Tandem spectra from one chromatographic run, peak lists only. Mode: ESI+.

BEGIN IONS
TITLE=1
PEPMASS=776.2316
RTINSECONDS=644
297.0808 33
299.0587 81
355.0652 100
356.0663 41
359.0287 27
371.1005 41
429.0829 24
430.0849 23
445.1225 24
774.4921 31
END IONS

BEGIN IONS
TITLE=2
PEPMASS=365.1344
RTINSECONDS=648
100.0754 47
140.9577 48
150.8249 59
182.0454 42
183.1817 56
274.2401 53
324.3278 53
347.1375 59
349.3299 100
363.1634 70
END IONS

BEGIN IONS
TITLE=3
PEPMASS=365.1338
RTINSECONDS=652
62.0653 67
90.9742 74
158.9586 94
180.0923 71
180.2310 67
183.1894 92
262.8964 65
285.2981 85
343.2769 100
363.3444 77
END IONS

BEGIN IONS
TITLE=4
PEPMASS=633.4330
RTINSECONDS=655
105.9656 16
159.0994 15
223.0592 16
447.2402 17
521.3039 15
522.3110 23
522.4694 16
523.3259 22
631.3967 21
633.4301 100
END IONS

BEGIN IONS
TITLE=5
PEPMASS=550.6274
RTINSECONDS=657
89.0621 15
105.0956 17
159.0669 13
226.9536 14
263.1982 24
278.1553 15
313.1807 54
385.1682 14
491.4545 16
550.6262 100
END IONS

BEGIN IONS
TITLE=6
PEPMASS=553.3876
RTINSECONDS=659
125.0758 6
263.1939 18
313.0174 6
313.1798 100
314.1818 19
315.1732 12
550.6228 32
551.3515 24
551.6301 15
553.3881 29
END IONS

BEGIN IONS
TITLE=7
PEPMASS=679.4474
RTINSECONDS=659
493.2447 25
549.3167 43
605.3753 100
606.3726 27
607.3875 37
661.4318 55
662.4385 53
677.4039 57
677.4600 31
679.4462 37
END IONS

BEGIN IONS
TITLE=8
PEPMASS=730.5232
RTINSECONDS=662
132.1156 21
159.1443 19
204.1380 19
260.1769 20
589.5232 29
685.4366 22
686.4360 38
728.4930 34
728.5988 39
730.5194 100
END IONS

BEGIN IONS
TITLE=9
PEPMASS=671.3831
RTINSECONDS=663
87.0430 10
216.0078 10
363.8266 9
467.2865 9
529.9065 10
535.3937 9
668.4569 11
669.4316 20
669.8795 11
671.3837 100
END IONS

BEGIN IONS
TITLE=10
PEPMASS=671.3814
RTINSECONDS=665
132.9839 13
196.9733 13
280.3206 15
283.2536 13
304.1379 15
468.2173 13
633.8360 13
669.4305 29
669.6094 13
671.3837 100
END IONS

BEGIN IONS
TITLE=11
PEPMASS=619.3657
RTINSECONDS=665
130.1578 20
133.1022 21
141.0354 26
199.1640 25
216.9201 26
237.1395 22
310.3157 25
351.2121 20
617.4535 34
619.3624 100
END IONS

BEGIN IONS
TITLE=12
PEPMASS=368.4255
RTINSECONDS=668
116.1122 4
119.0134 4
184.1763 4
215.0805 3
256.2600 8
312.3221 6
324.3238 14
325.3539 4
349.3160 3
368.4251 100
END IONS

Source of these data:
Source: Pseudomonas aeruginosa
Mass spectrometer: maXis
Material: bacterial culture
Study: Microbial Demo Data ASM 2017
Repository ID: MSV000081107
